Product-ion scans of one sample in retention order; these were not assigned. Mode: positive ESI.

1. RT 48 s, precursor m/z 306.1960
mz,intensity
85.026,7
102.056,6
103.140,8
129.050,7
129.067,14
132.100,38
147.076,66
148.079,10
170.066,6
173.126,6
175.072,100
176.075,11
185.130,9
191.105,6
201.991,6
202.126,7
219.134,85
220.136,11
222.062,7
229.115,15
242.150,9
243.127,7
244.108,6
270.142,16
285.068,7
288.157,42
289.162,7
304.190,6

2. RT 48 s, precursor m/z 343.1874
mz,intensity
105.033,35
105.053,4
106.037,9
108.998,4
129.080,5
133.090,5
136.073,4
157.082,4
163.075,100
163.959,4
164.078,20
166.094,4
178.044,4
182.081,4
196.123,5
201.082,5
205.095,4
213.164,4
221.077,4
242.146,4
247.080,5
251.135,4
254.114,4
257.125,5
285.145,4
300.067,4
315.218,4
320.058,5

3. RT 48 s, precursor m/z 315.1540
mz,intensity
105.033,29
105.133,5
106.036,5
149.018,8
149.061,100
150.065,22
163.069,6
199.029,5
213.008,6
244.891,5
263.902,6
279.237,6
281.084,5

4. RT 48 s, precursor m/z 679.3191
mz,intensity
221.027,5
221.145,4
222.107,4
270.957,4
315.123,5
317.680,5
337.108,59
338.104,7
339.109,4
365.135,100
366.140,22
367.139,12
384.074,5
677.268,5

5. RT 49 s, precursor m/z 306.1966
mz,intensity
100.134,8
102.057,11
107.045,8
128.104,8
129.065,18
131.050,8
132.081,8
132.101,40
147.076,50
155.118,14
172.953,8
173.129,8
175.071,100
176.076,13
201.121,11
213.179,8
219.133,80
220.139,14
222.089,8
229.118,20
233.148,8
258.130,8
260.159,8
270.145,14
272.330,8
281.878,8
288.156,27
289.159,13

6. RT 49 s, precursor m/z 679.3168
mz,intensity
301.795,4
335.128,3
336.315,3
337.106,37
338.110,13
339.113,4
342.071,4
365.136,100
365.214,4
366.139,17
367.142,4
518.076,3
596.012,3
598.145,3

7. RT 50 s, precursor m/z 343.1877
mz,intensity
105.034,30
106.038,5
157.082,4
163.075,100
164.078,19
185.167,5

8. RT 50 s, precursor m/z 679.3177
mz,intensity
118.989,4
165.076,4
195.150,3
217.122,3
219.077,4
312.102,4
333.158,4
334.200,3
337.105,57
338.112,5
339.118,4
365.135,100
366.138,28
367.139,4
367.960,5
369.107,3
402.027,3
425.239,5
434.012,3
480.992,3
501.081,3
522.862,3
536.525,4
633.167,4

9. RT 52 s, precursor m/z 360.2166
mz,intensity
105.033,29
106.037,5
163.076,100
164.078,11
185.162,5

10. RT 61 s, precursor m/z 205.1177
mz,intensity
115.053,7
117.059,5
118.066,8
132.082,5
143.073,5
144.079,6
146.061,29
159.092,12
188.071,100
189.074,15

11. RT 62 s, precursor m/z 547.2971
mz,intensity
105.033,5
117.069,5
118.066,7
121.050,8
132.078,5
142.072,6
144.083,18
146.061,40
148.063,6
170.059,10
188.070,68
203.140,6
205.097,100
206.100,25
222.964,6
231.175,9
233.077,6
233.889,6
337.106,53
338.103,12
365.131,8
368.154,5
371.002,6
398.110,7
504.254,6
518.497,6
538.488,5
541.278,6

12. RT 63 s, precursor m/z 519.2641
mz,intensity
118.064,29
132.078,22
142.065,11
144.081,20
146.060,48
149.066,8
159.092,16
160.069,8
163.076,8
170.057,8
179.009,8
188.070,100
189.072,5
205.097,99
206.099,16
207.110,6
223.109,9
255.085,9
291.034,14
337.102,8
362.148,11
376.039,11
460.046,8
498.999,8
517.221,10

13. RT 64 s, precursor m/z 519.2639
mz,intensity
115.054,4
118.066,17
123.892,4
131.068,4
132.094,4
133.086,5
142.070,5
144.080,9
146.060,13
147.064,4
148.070,4
163.074,4
185.092,5
188.070,85
189.075,15
194.093,5
205.098,100
206.100,28
207.112,4
215.058,5
277.184,4
299.007,5
337.027,5
337.102,11
340.121,5
343.087,5
400.120,6
498.497,9

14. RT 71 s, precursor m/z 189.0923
mz,intensity
91.056,5
95.086,4
115.054,40
116.060,5
116.987,4
117.057,15
118.066,32
119.065,4
128.049,7
142.065,25
143.074,11
144.080,29
145.083,4
146.060,100
147.062,8
148.066,3
160.079,5
170.059,12
171.062,5

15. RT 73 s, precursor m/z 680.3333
mz,intensity
205.098,4
216.036,4
223.118,4
269.996,5
289.039,4
308.131,4
337.103,53
338.106,27
339.121,5
365.067,4
365.135,100
366.138,22
366.185,4
367.139,11
427.168,4
463.147,4
483.869,4
488.068,4
547.061,5
552.128,4
566.194,4
578.087,4
581.175,4
631.486,4

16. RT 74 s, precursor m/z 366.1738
mz,intensity
94.067,17
115.953,18
118.065,27
119.085,19
130.103,21
144.079,18
145.071,18
145.088,18
146.060,35
147.066,20
159.089,20
166.089,19
183.100,25
188.069,66
189.072,18
193.099,19
197.018,25
197.160,18
205.098,100
229.191,20
244.105,19
253.117,18
271.114,18
293.886,20
301.150,18
332.161,22
349.146,34
354.710,18

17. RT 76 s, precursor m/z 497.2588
mz,intensity
139.040,5
178.998,7
246.915,8
274.971,6
297.089,7
337.105,100
338.107,24
339.108,13
365.134,15
376.070,7
378.975,8
451.173,6
451.950,6
452.183,8
495.205,6

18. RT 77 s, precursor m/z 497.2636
mz,intensity
203.078,5
205.094,6
214.039,5
226.065,6
263.079,7
279.061,6
335.055,5
337.106,100
338.107,24
339.110,15
342.064,6
365.135,8
370.049,6
383.143,5
394.192,6
478.262,5

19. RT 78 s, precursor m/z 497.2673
mz,intensity
174.896,6
229.124,7
241.021,7
280.032,8
288.972,7
291.176,8
337.104,100
338.104,12
339.113,8
340.110,7
349.090,7
353.121,6
355.190,5
365.128,11
366.149,5
371.128,6
382.167,7
390.998,7
415.136,6
479.288,6

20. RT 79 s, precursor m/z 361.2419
mz,intensity
105.033,27
106.038,4
118.068,6
120.078,4
137.023,3
149.028,3
163.018,4
163.075,100
163.107,3
163.137,5
164.078,16
165.081,3
177.067,3
185.168,4
199.059,5
203.038,4
209.016,3
212.109,3
230.115,7
231.118,4
232.119,4
236.297,3
242.149,4
274.072,5
287.022,4
301.084,3
342.139,4
342.674,5

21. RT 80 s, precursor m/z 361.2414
mz,intensity
88.897,4
97.995,4
105.034,35
106.035,6
119.087,4
125.021,5
140.043,4
141.086,4
145.167,4
151.054,4
163.075,100
164.080,18
165.087,4
168.042,5
185.157,4
186.086,5
186.127,4
195.083,4
199.063,5
199.175,4
227.175,4
230.113,9
235.045,7
242.150,4
251.134,4
263.137,4
307.085,4
321.048,4

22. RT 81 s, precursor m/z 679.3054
mz,intensity
120.083,4
225.023,3
292.953,4
317.314,3
333.049,4
337.104,44
338.108,6
339.220,3
341.123,4
365.136,100
365.907,4
366.139,26
367.142,7
439.072,3
452.052,4
471.015,4
480.882,3
484.189,3
623.850,3
679.300,5

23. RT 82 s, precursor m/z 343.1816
mz,intensity
96.046,3
105.034,29
105.073,3
106.035,5
107.040,3
129.102,3
163.076,100
164.079,9
181.083,3
183.100,11
201.126,4
282.108,3
300.150,3
304.100,3
341.046,3

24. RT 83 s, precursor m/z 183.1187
mz,intensity
94.075,28
97.970,100
100.931,22
111.083,22
113.964,32
121.065,19
123.044,29
123.081,33
127.052,22
127.975,19
139.982,19
141.957,75
143.999,20
146.052,23
147.029,23
149.129,22
153.135,19
155.065,21
155.988,21
156.960,22
157.060,22
159.960,21
160.918,21
167.110,20
170.057,22
172.084,22
176.044,20
181.082,36

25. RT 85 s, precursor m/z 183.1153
mz,intensity
97.967,100
113.962,30
118.963,17
123.040,19
123.080,34
125.061,23
125.990,16
127.099,16
137.064,18
137.093,16
140.052,20
140.951,18
141.957,58
142.962,20
143.955,16
145.069,17
147.080,16
149.064,20
152.042,23
155.110,19
159.971,29
161.976,16
163.959,17
165.088,59
166.093,34
167.097,21
170.059,31
181.071,30

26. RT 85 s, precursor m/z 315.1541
mz,intensity
105.033,32
106.035,9
107.039,4
123.042,5
130.041,4
149.060,100
150.060,11
151.066,6
181.084,5
183.099,4
216.129,4
219.030,4
219.074,4
251.081,4
256.188,4
269.108,4
272.268,4
289.033,4
299.258,4

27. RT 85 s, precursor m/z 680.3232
mz,intensity
160.986,5
243.090,4
255.057,5
336.344,5
337.106,43
338.112,13
339.044,6
339.103,4
342.134,4
365.137,100
366.137,29
366.215,4
367.138,4
421.512,4
436.006,4
451.080,5
451.114,4
453.117,4
476.997,5
517.157,5
525.045,4
525.337,4
626.968,5
662.243,5

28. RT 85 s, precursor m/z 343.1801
mz,intensity
102.051,4
105.034,44
106.036,5
136.075,4
143.083,5
159.034,4
163.076,100
164.077,18
181.086,4
183.100,28
193.122,4
200.139,3
213.121,4
215.023,4
217.077,3
220.090,4
223.136,3
248.053,6
253.101,5
318.995,4
320.122,3

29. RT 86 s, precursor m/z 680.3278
mz,intensity
105.031,6
205.998,4
219.092,6
261.109,3
284.105,5
337.105,83
338.105,9
339.114,4
365.059,4
365.136,100
366.140,28
367.136,8
381.176,5
414.917,4
454.947,4
485.059,5
487.558,5
555.075,5
566.042,4
605.049,5
645.739,5

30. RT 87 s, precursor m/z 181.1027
mz,intensity
91.053,28
94.906,24
95.045,32
95.972,24
97.970,40
109.027,31
113.965,86
117.931,24
121.078,24
121.102,27
123.034,32
123.077,44
125.059,26
138.063,28
140.048,26
141.959,40
142.055,26
159.970,37
165.091,100
171.086,27
178.998,33
179.075,22

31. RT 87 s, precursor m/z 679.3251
mz,intensity
125.097,5
277.986,4
331.208,5
337.104,45
338.103,12
362.216,4
365.137,100
366.139,28
367.146,13
438.072,6
468.033,5
485.007,5
488.041,5
524.526,4
530.471,5
566.700,4
587.118,4
628.531,6

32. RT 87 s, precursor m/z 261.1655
mz,intensity
118.045,59
121.034,48
126.099,45
129.052,50
130.046,48
132.102,100
132.122,50
142.050,57
143.105,52
144.081,50
150.053,55
160.983,48
169.095,55
169.933,50
180.095,86
187.203,45
199.113,45
211.059,45
215.043,55
225.070,48
227.127,52
242.027,48
243.032,88
243.136,48
243.239,52
244.080,48
245.065,52
259.109,62

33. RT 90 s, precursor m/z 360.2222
mz,intensity
105.034,34
106.035,4
119.082,4
137.020,4
140.051,4
163.076,100
164.080,12
165.088,4
181.047,4
184.104,4
199.054,4
214.117,4
229.992,4
230.115,4
232.092,4
243.050,4
257.105,4
260.156,6
276.070,6
287.119,4
303.022,4
307.179,4
308.945,4
328.842,4
339.110,6
341.239,5
345.185,4

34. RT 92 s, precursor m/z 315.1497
mz,intensity
105.034,32
106.037,7
107.035,5
149.060,100
150.064,11
155.083,5
203.914,6
207.055,6
221.089,5
243.214,5
249.113,6
276.963,5
279.237,7
283.908,6
295.185,4
298.028,5
313.209,5
313.301,6

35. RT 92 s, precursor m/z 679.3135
mz,intensity
337.106,37
338.110,10
365.136,100
366.139,16
367.140,12

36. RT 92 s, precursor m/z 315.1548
mz,intensity
93.042,5
105.033,28
106.037,5
135.116,4
148.969,4
149.059,100
150.062,17
174.938,3
195.066,4
204.989,4
233.065,3
233.156,5
254.038,4
272.005,4
277.207,3
279.034,4
289.814,3
291.132,3
297.080,6
299.169,4

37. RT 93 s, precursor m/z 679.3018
mz,intensity
337.107,44
338.110,14
339.109,3
365.136,100
366.138,22
367.145,6

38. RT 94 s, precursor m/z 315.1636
mz,intensity
105.034,30
106.031,4
107.039,5
134.046,4
141.089,4
149.060,100
150.064,26
181.028,4
189.019,4
194.933,4
197.006,3
217.104,4
221.097,4
241.036,4
245.150,4
253.025,4
272.054,5
300.098,4

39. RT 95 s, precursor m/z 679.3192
mz,intensity
143.102,3
182.054,4
249.040,4
282.051,4
287.153,4
317.130,3
319.112,3
335.987,3
337.105,31
338.102,5
338.170,3
338.203,3
339.110,5
341.145,3
351.885,4
365.136,100
365.195,4
366.140,25
367.007,4
367.145,5
368.154,4
385.244,3
407.703,4
411.998,3
536.966,3
546.085,3
564.539,4
601.080,3

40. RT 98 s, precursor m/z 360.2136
mz,intensity
91.058,4
105.034,27
151.036,3
161.049,4
163.075,100
164.080,8
197.079,3
199.062,16
199.122,3
203.077,3
221.076,3
224.897,4
243.170,3
268.127,4
268.974,3
283.131,3
321.090,5
331.074,3
343.158,11
357.121,4
360.219,4

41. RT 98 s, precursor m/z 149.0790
mz,intensity
95.088,12
105.034,100
107.084,11
108.031,16
112.992,11
126.044,12
129.019,12
130.011,11
130.068,11
132.002,23
137.030,13
147.032,13

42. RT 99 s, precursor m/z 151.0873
mz,intensity
98.973,6
105.035,48
106.037,18
107.049,6
125.057,6
125.095,6
126.044,8
132.002,5
135.121,7
139.060,8
149.060,100

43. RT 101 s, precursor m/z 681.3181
mz,intensity
217.045,4
217.075,5
294.005,4
308.061,3
337.106,43
338.110,9
339.109,11
365.135,100
366.142,23
366.238,5
380.831,4
405.022,4
438.026,5
498.063,4
520.631,4
553.661,4
642.878,4
651.558,4

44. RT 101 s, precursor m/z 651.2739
mz,intensity
160.064,4
215.055,5
293.954,4
301.066,4
311.112,4
312.158,5
320.079,5
335.186,4
337.104,100
338.105,50
339.114,12
357.922,4
383.088,5
441.090,4
474.837,5
480.085,4
542.078,4
602.601,4

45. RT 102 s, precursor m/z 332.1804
mz,intensity
105.033,47
106.035,8
127.102,5
129.070,6
142.138,5
143.119,6
149.061,100
150.060,18
186.119,5
197.135,5
198.133,5
199.177,5
214.117,6
234.771,7
239.074,5
289.059,5
303.088,5
314.184,5
314.216,5
315.154,5

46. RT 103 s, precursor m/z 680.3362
mz,intensity
112.087,4
210.124,3
219.822,5
329.185,5
334.036,3
337.103,50
338.109,18
339.108,4
343.112,3
365.067,3
365.137,100
365.310,3
366.139,33
367.142,4
377.065,3
391.166,4
442.084,4
461.309,4
481.078,4
488.938,3
503.107,4
519.683,4
523.156,4
591.148,4
592.149,3
597.565,3
653.299,3
659.222,3

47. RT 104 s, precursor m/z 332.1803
mz,intensity
104.057,6
105.032,31
106.037,12
124.076,6
129.073,6
140.960,6
141.086,6
148.998,6
149.058,100
150.064,4
151.046,6
162.100,8
177.061,7
197.096,6
200.981,7
227.169,7
232.932,8
239.003,6
254.936,7
258.123,7
261.151,6
273.187,6
275.116,6
285.061,6
285.118,9
293.041,6
301.177,8

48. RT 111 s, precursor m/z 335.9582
mz,intensity
110.069,82
114.092,42
116.039,44
139.088,42
149.059,80
150.066,68
151.064,50
171.076,42
178.103,46
186.124,100
199.068,40
215.058,48
217.080,46
233.989,42
240.139,44
252.137,60
253.093,42
257.242,40
262.885,42
280.138,42
283.154,54
293.188,42
304.838,60
317.152,44
323.081,44
331.921,58
333.147,42

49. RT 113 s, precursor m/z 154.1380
mz,intensity
97.066,35
98.060,100
106.992,28
109.102,53
110.069,25
111.037,26
111.079,27
117.056,27
135.075,29
151.974,16

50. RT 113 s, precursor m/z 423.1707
mz,intensity
95.061,11
110.072,17
112.085,11
123.043,17
127.041,11
132.081,10
139.040,26
165.051,26
171.042,9
185.054,9
223.093,17
224.102,15
225.111,13
234.126,9
258.101,13
288.202,10
291.027,10
291.085,100
292.133,9
293.095,15
295.128,10
363.666,10
372.185,9
386.919,13
394.240,11
407.202,12
420.879,13
421.262,15

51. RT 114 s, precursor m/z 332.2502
mz,intensity
105.034,12
106.038,4
149.060,100
150.062,11
199.179,8
200.187,6
215.137,4
227.176,10
295.197,3

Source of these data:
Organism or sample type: Homo sapiens
Instrument: maXis
Sample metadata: material: skin swab
Study: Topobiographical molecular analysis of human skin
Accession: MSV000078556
